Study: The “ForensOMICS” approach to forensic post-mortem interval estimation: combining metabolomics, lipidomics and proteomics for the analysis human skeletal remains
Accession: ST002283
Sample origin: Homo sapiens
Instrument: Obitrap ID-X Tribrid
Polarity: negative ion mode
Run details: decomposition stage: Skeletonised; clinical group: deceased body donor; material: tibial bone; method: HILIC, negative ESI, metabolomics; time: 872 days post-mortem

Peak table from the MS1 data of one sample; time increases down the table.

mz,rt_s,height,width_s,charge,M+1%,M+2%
438.287,88,4.8e4,8,-,-,-
658.397,89,2.7e5,7,1,43,21
368.081,89,2.3e5,9,1,18,-
416.282,89,2.2e5,7,1,29,-
616.350,89,1.8e5,7,1,52,19
691.534,89,1.3e5,5,1,41,-
675.387,89,5.4e4,19,1,57,28
561.301,89,4.7e4,12,-,-,-
421.278,89,4.4e4,7,1,24,-
527.288,89,4.2e4,7,1,37,-
730.436,89,4.1e4,10,-,-,-
544.311,89,2.3e5,7,1,37,11
403.287,89,1.5e5,6,1,34,-
421.297,89,1.3e5,7,1,23,-
493.358,89,8.3e4,52,1,37,-
511.174,89,8.2e4,7,1,42,-
569.334,89,8.1e4,6,1,41,-
625.448,89,5.4e4,4,1,44,-
633.340,89,4.5e4,9,-,-,-
648.368,89,4.1e4,14,1,41,41
600.373,89,4.0e4,5,1,47,-
671.375,91,7.4e4,3,1,31,-
629.328,91,4.9e4,2,-,-,-
557.288,91,4.4e4,3,-,-,-
411.191,91,4.1e4,6,-,-,-
579.161,91,6.2e4,4,-,-,-
637.322,91,5.9e4,8,-,-,-
489.266,91,5.0e4,7,-,-,-
357.078,91,4.5e4,6,-,-,-
613.300,91,4.1e4,3,-,-,-
400.268,92,7.8e4,5,1,25,-
371.169,92,4.4e4,4,-,-,-
369.239,93,1.9e5,13,-,-,-
375.201,93,1.2e5,6,-,-,-
413.123,93,8.4e4,8,-,-,-
407.167,93,7.9e4,7,-,-,-
439.281,93,5.6e4,6,-,-,-
413.190,93,4.1e4,6,-,-,-
473.253,93,1.1e5,5,1,30,-
375.183,93,9.0e4,6,-,-,-
370.074,94,7.5e4,8,-,-,-
386.968,94,6.1e4,6,-,-,-
415.232,95,6.8e4,9,-,-,-
388.084,95,5.3e4,5,-,-,-
684.337,96,1.3e5,8,1,64,-
364.966,96,5.7e4,5,-,-,-
489.285,96,2.7e5,8,1,28,-
517.298,96,2.3e5,8,1,33,-
726.384,96,1.8e5,8,1,48,22
368.102,96,1.5e5,7,1,27,-
612.298,96,1.1e5,9,-,-,-
925.443,96,8.9e4,5,1,49,-
373.185,96,5.7e4,9,-,-,-
443.281,96,4.2e4,4,-,-,-
370.242,96,4.2e4,14,-,-,-
473.198,97,1.5e5,6,-,-,-
357.115,97,8.6e4,4,-,-,-
495.183,97,6.8e4,4,-,-,-
471.183,97,5.7e4,6,-,-,-
487.306,97,5.6e4,7,-,-,-
529.224,97,4.4e4,5,-,-,-
455.188,97,1.6e5,4,1,29,-
421.297,97,1.2e5,5,-,-,-
377.084,97,1.1e5,4,-,-,-
613.318,97,9.6e4,5,-,-,-
417.126,97,8.8e4,3,-,-,-
507.219,97,6.5e4,4,-,-,-
548.019,97,6.5e4,2,-,-,-
355.175,97,5.8e4,10,-,-,-
377.198,98,2.9e5,7,1,24,-
695.242,98,2.2e5,3,-,-,-
526.206,98,1.4e5,3,-,-,-
437.177,98,1.3e5,4,-,-,-
455.100,98,1.2e5,3,-,-,-
543.111,98,1.2e5,7,-,-,-
399.200,98,1.0e5,4,-,-,-
583.228,98,1.0e5,4,-,-,-
593.256,98,9.9e4,5,-,-,-
483.220,98,8.5e4,4,-,-,-
505.205,98,8.2e4,3,-,-,-
479.188,98,6.1e4,3,-,-,-
513.193,98,5.9e4,2,-,-,-
404.103,98,4.8e4,3,-,-,-
541.224,98,4.1e4,4,-,-,-
457.204,99,3.0e5,4,-,-,-
745.239,99,2.2e5,2,-,-,-
439.193,99,1.5e5,7,-,-,-
355.074,99,1.3e5,3,-,-,-
365.195,99,1.3e5,5,-,-,-
372.237,99,1.3e5,4,-,-,-
536.234,99,1.2e5,7,-,-,-
598.015,99,1.1e5,4,-,-,-
441.159,99,9.2e4,3,-,-,-
481.204,99,8.5e4,4,-,-,-
463.192,99,6.4e4,4,-,-,-
693.208,99,3.0e5,3,-,-,-
498.343,99,1.8e5,7,-,-,-
370.222,99,1.8e5,4,-,-,-
409.222,99,1.7e5,6,-,-,-
385.221,99,1.5e5,6,-,-,-
423.199,99,1.5e5,2,-,-,-
386.253,99,1.4e5,4,-,-,-
387.237,99,1.4e5,5,-,-,-
465.207,99,1.4e5,8,-,-,-
383.205,99,1.1e5,6,-,-,-
555.351,99,1.1e5,8,-,-,-
381.203,99,1.1e5,2,-,-,-
467.224,99,1.1e5,8,-,-,-
759.199,99,1.1e5,2,-,-,-
379.187,99,9.5e4,3,-,-,-
371.206,99,8.6e4,6,-,-,-
517.335,99,8.5e4,2,-,-,-
389.196,99,8.0e4,5,-,-,-
411.199,99,7.9e4,2,-,-,-
485.236,99,7.2e4,7,-,-,-
513.305,99,7.1e4,3,-,-,-
553.336,99,6.8e4,6,-,-,-
401.216,99,6.4e4,6,-,-,-
543.351,99,6.1e4,5,-,-,-
671.435,100,3.2e5,4,1,57,-
355.211,100,3.1e5,5,-,-,-
397.258,100,2.8e5,6,1,17,-
679.439,100,2.5e5,5,1,36,-
361.222,100,2.4e5,4,-,-,-
444.971,100,2.1e5,5,-,-,-
391.212,100,2.1e5,6,-,-,-
651.409,100,2.0e5,5,1,48,-
380.975,100,1.9e5,4,-,-,-
539.357,100,1.9e5,6,1,36,-
741.189,100,1.8e5,4,-,-,-
521.346,100,1.8e5,15,-,-,-
425.215,100,1.7e5,4,-,-,-
354.227,100,1.6e5,4,-,-,-
427.231,100,1.5e5,5,-,-,-
401.253,100,1.5e5,4,-,-,-
421.183,100,1.5e5,3,-,-,-
655.055,100,1.5e5,3,-,-,-
367.224,100,1.4e5,4,-,-,-
527.357,100,1.4e5,6,-,-,-
384.237,100,1.4e5,5,-,-,-
525.341,100,1.4e5,5,-,-,-
467.299,100,1.4e5,8,-,-,-
487.326,100,1.4e5,4,-,-,-
457.315,100,1.3e5,9,-,-,-
447.258,100,1.3e5,7,-,-,-
485.310,100,1.3e5,7,-,-,-
513.341,100,1.3e5,4,-,-,-
413.252,100,1.3e5,8,-,-,-
721.163,100,1.3e5,3,-,-,-
497.310,100,1.3e5,8,-,-,-
557.367,100,1.2e5,4,-,-,-
695.434,100,1.2e5,5,-,-,-
703.441,100,1.2e5,5,-,-,-
650.425,100,1.2e5,5,-,-,-
370.185,100,1.1e5,4,-,-,-
396.187,100,1.1e5,16,-,-,-
413.215,100,1.1e5,14,-,-,-
479.299,100,1.1e5,7,-,-,-
414.248,100,1.1e5,5,-,-,-
506.311,100,1.0e5,2,-,-,-
381.190,100,1.0e5,11,-,-,-
373.171,100,9.7e4,8,-,-,-
361.177,100,9.7e4,4,-,-,-
662.431,100,9.5e4,10,-,-,-
723.466,100,9.5e4,7,-,-,-
721.450,100,9.1e4,4,-,-,-
502.280,100,8.9e4,4,-,-,-
392.242,100,8.7e4,9,-,-,-
535.326,100,8.7e4,6,-,-,-
611.414,100,8.5e4,6,-,-,-
493.240,100,8.3e4,5,-,-,-
512.323,100,8.1e4,4,-,-,-
618.405,100,7.9e4,6,-,-,-
554.368,100,7.9e4,2,-,-,-
498.287,100,7.8e4,5,-,-,-
363.180,100,7.8e4,6,-,-,-
515.320,100,7.8e4,11,-,-,-
354.190,100,7.3e4,5,-,-,-
583.382,100,7.2e4,4,-,-,-
374.206,100,7.0e4,4,-,-,-
757.184,100,6.7e4,2,-,-,-
509.234,100,6.2e4,4,-,-,-
490.228,100,5.7e4,4,-,-,-
693.419,100,5.5e4,3,-,-,-
356.243,100,3.1e5,5,-,-,-
393.227,100,2.9e5,7,1,28,-
681.454,100,2.9e5,5,1,48,-
504.295,100,2.5e5,4,1,35,-
705.455,100,1.8e5,5,-,-,-
368.243,100,1.8e5,7,-,-,-
519.331,100,1.7e5,5,1,42,-
411.237,100,1.7e5,6,-,-,-
493.315,100,1.6e5,6,-,-,-
633.398,100,1.6e5,5,1,50,-
677.425,100,1.6e5,5,-,-,-
571.322,100,1.4e5,3,-,-,-
363.193,100,1.4e5,7,-,-,-
707.470,100,1.4e5,5,-,-,-
356.206,100,1.4e5,5,-,-,-
482.347,100,1.3e5,7,-,-,-
